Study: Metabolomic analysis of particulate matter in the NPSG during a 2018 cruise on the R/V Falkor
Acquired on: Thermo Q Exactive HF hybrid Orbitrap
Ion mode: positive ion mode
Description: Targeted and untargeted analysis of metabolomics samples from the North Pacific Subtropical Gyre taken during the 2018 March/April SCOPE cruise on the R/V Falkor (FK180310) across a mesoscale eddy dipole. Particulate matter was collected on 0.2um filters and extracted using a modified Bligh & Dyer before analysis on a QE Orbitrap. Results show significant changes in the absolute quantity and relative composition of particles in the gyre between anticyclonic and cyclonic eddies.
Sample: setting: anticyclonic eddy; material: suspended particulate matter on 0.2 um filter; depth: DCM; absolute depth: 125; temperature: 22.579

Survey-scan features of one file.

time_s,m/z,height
339,133.099,3.9e5
339,292.175,2.9e5
339,322.186,2.7e5
339,234.134,2.7e5
339,304.176,2.6e5
340,380.228,2.9e5
340,195.138,2.8e5
340,197.117,2.6e5
340,276.196,2.5e5
341,92.037,1.2e6
341,141.066,4.6e5
341,262.165,3.5e5
342,118.086,1.3e8
342,124.100,2.2e7
342,123.097,5.8e5
342,290.160,3.6e5
343,119.084,4.5e5
343,155.107,3.5e5
344,140.068,2.5e5
345,157.097,7.9e5
345,115.076,6.4e5
349,113.060,4.2e5
350,111.081,1.0e6
350,139.112,2.7e5
351,118.123,2.3e5
353,121.101,5.4e5
354,153.077,9.9e5
354,179.107,3.3e5
354,124.084,2.4e5
355,136.051,2.9e5
361,125.060,2.7e5
362,139.143,2.4e5
368,152.071,1.2e6
371,160.097,1.0e6
378,138.055,4.3e6
380,127.076,3.0e5
390,175.108,4.3e5
393,185.092,5.7e5
395,139.050,2.7e5
396,170.118,5.5e5
399,168.066,5.7e5
402,152.057,1.4e7
402,155.054,5.9e6
402,174.039,5.3e6
402,162.113,3.2e6
402,177.036,2.3e6
402,325.088,3.9e5
402,153.054,3.5e5
402,190.013,3.1e5
402,328.086,3.0e5
408,148.097,2.1e6
408,146.118,3.5e5
410,236.149,3.5e5
411,173.092,7.9e5
411,180.102,7.9e5
413,121.032,2.9e6
413,165.058,3.9e5
416,160.097,2.8e6
418,62.061,4.2e6
420,122.007,4.1e5
422,80.132,3.0e5
423,104.071,9.2e5
423,126.137,7.1e5
426,122.081,1.9e6
435,155.082,8.9e6
435,171.113,8.1e5
446,70.066,2.3e5
446,116.071,1.7e6
446,77.110,3.2e5
446,194.118,2.7e5
447,158.118,2.4e5
450,123.115,3.8e6
450,122.108,8.9e5
450,227.980,5.2e5
452,143.082,1.4e6
454,225.983,4.6e5
458,141.051,8.4e5
462,128.954,5.1e6
462,87.092,2.0e6
462,62.982,1.7e6
462,144.102,1.6e6
462,124.898,1.5e6
462,126.895,1.5e6
462,138.055,2.5e5
462,103.087,2.4e5
465,164.067,2.2e6
465,165.067,2.4e5
466,139.018,4.3e5
466,97.992,3.5e5
467,123.041,5.0e6
467,124.041,6.3e5
467,82.014,3.1e5
469,106.087,3.0e5
472,250.988,9.9e6
472,268.014,7.2e5
472,265.004,6.8e5
472,166.086,4.0e5
475,132.102,1.8e7
478,160.097,7.0e5
483,80.948,2.8e5
491,135.047,2.5e7
491,137.043,1.2e6
493,212.095,3.2e6
493,162.113,2.1e6
493,136.051,1.4e6
493,179.074,2.7e5
497,146.118,1.6e6
497,193.090,4.1e5
497,757.017,3.0e5
500,129.066,2.9e6
500,213.099,2.6e5
501,759.014,2.6e5
515,236.149,6.9e5
525,159.077,3.4e5
525,718.022,2.4e5
527,101.108,2.3e5
539,148.106,2.0e6
539,176.128,8.3e5
540,165.133,4.0e5
543,74.097,1.0e7
545,444.057,1.8e6
546,707.076,1.2e6
546,442.060,6.7e5
547,713.067,1.2e7
547,711.070,1.0e7
547,715.064,9.8e6
547,717.061,5.4e6
547,709.073,5.1e6
547,550.063,6.1e5
547,607.060,5.2e5
547,605.063,4.9e5
548,116.119,4.1e5
548,662.061,3.1e5
549,719.058,2.2e6
549,391.053,8.9e5
549,395.048,4.6e5
551,446.054,2.1e6
551,393.050,8.6e5
551,344.041,2.6e5
552,252.144,1.6e6
552,336.053,1.6e6
552,283.050,5.9e5
552,181.038,4.6e5
552,269.125,4.6e5
552,495.063,3.6e5
552,365.550,2.4e5
552,104.107,1.3e7
552,338.050,3.5e6
552,553.059,1.4e6
552,448.051,1.4e6
552,551.062,9.7e5
552,718.059,4.6e5
552,186.160,3.7e5
552,872.077,3.2e5
554,179.041,1.5e6
554,177.044,1.4e6
554,554.057,1.2e6
555,340.047,2.9e6
555,712.068,1.7e6
555,552.060,1.4e6
555,342.044,1.1e6
555,285.047,9.5e5
555,287.044,5.9e5
555,101.108,5.2e5
555,503.051,4.7e5
555,339.048,3.8e5
555,418.554,3.7e5
555,419.552,3.5e5
555,447.052,3.2e5
555,420.550,2.6e5
555,609.057,2.5e5
555,417.555,2.4e5
556,714.065,1.8e6
556,716.062,1.0e6
556,710.071,7.1e5
556,127.087,4.9e5
556,874.074,3.5e5
556,606.062,3.4e5
557,164.128,3.9e5
557,126.103,2.4e5
558,115.087,1.2e6
558,103.087,8.6e5
558,389.056,3.7e5
558,130.098,3.3e5
558,73.077,3.0e5
560,194.010,1.7e6
560,499.057,1.4e6
560,497.060,1.0e6
560,501.054,1.0e6
560,450.048,5.0e5
560,660.064,4.4e5
560,658.067,4.0e5
560,873.075,3.5e5
560,445.055,3.5e5
560,198.004,3.5e5
560,875.072,2.9e5
561,94.046,1.7e6
561,152.983,9.2e5
561,60.058,3.0e5
562,60.064,1.0e6
